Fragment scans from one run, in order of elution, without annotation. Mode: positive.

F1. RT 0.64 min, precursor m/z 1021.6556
101.0309;0.18
227.0855;0.17
618.8381;0.29
672.6488;0.23
688.9859;0.28
695.3479;0.10
729.0088;0.34
782.1937;0.17
789.9948;0.18
879.5411;0.17
920.5648;0.18
923.0786;0.13
943.9980;1.00
944.6269;0.29

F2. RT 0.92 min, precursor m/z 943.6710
201.0728;0.19
442.9681;1.00
469.6992;0.64
493.0726;0.09
512.6962;0.49
545.8331;0.58
554.7739;0.58
602.6860;0.58
687.7070;0.49
721.8315;0.53
942.1578;0.47

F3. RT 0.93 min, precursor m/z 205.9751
132.0396;1.00
133.9912;0.19
138.9574;0.34
157.9747;0.59
178.0518;0.43

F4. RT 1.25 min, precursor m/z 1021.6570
158.9618;0.43
174.9345;0.48
300.8170;0.05
442.7964;0.33
497.1469;0.24
498.0703;0.35
636.8258;0.30
676.7229;0.27
710.1315;0.22
729.9553;0.38
823.8701;0.30
921.9971;0.22
944.0043;1.00
944.9908;0.33
945.0986;0.33
945.3127;0.15
946.9350;0.25
973.6210;0.28

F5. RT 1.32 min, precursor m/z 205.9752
104.0476;0.40
105.0309;0.45
116.1088;0.23
132.0440;1.00
133.0508;0.45
135.9544;0.19
147.8270;0.05
156.9758;0.32
160.0480;0.56
178.0454;0.46
199.0321;0.44

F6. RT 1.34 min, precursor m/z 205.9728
112.9862;0.42
128.9529;0.38
132.0450;0.88
132.1661;0.10
156.9773;0.57
158.9695;0.37
160.0379;0.44
174.9742;0.38
178.0466;1.00
190.0826;0.47

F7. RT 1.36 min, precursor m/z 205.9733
100.9531;0.07
104.0460;0.26
127.0366;0.34
131.9740;0.40
132.0440;0.61
133.0691;0.41
136.9308;0.24
138.9645;0.46
155.9799;0.38
159.0372;0.38
160.0313;0.40
174.9820;0.40
178.0506;1.00
191.1074;0.29

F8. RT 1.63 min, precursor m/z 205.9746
132.0468;1.00
133.0506;0.34
158.9818;0.31
160.0448;0.92
160.0879;0.58
164.9644;0.36
178.0504;0.37
179.0543;0.24
190.0822;0.42
194.9368;0.36

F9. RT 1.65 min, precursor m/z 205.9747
102.0156;0.39
102.0437;0.11
105.0368;0.37
132.0469;1.00
150.9159;0.28
150.9477;0.18
160.0379;0.37
168.9323;0.28
178.0503;0.92
179.0597;0.30

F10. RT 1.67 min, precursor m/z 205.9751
96.9481;0.22
98.0190;0.12
120.9535;0.12
132.0453;1.00
132.9749;0.18
160.0405;0.37
178.0475;0.65
182.9800;0.31

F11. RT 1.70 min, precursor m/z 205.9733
104.0500;1.00
121.0695;0.40
132.0476;0.31
134.9814;0.13
145.9334;0.47
149.0223;0.41
160.0369;0.64
173.8307;0.45
180.9932;0.29

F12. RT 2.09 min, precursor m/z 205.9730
105.0450;0.40
107.0103;0.46
126.9670;0.45
132.0502;1.00
160.0414;0.49
163.0351;0.35
176.0840;0.38
178.0500;0.46

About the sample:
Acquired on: maXis
Sample: extract: methanol; method: Bruker maXis qTOF, C18, positive ESI, data-dependent MS/MS; run type: standard
Project: Pretwick Phytochemical Library (NIH)
Accession: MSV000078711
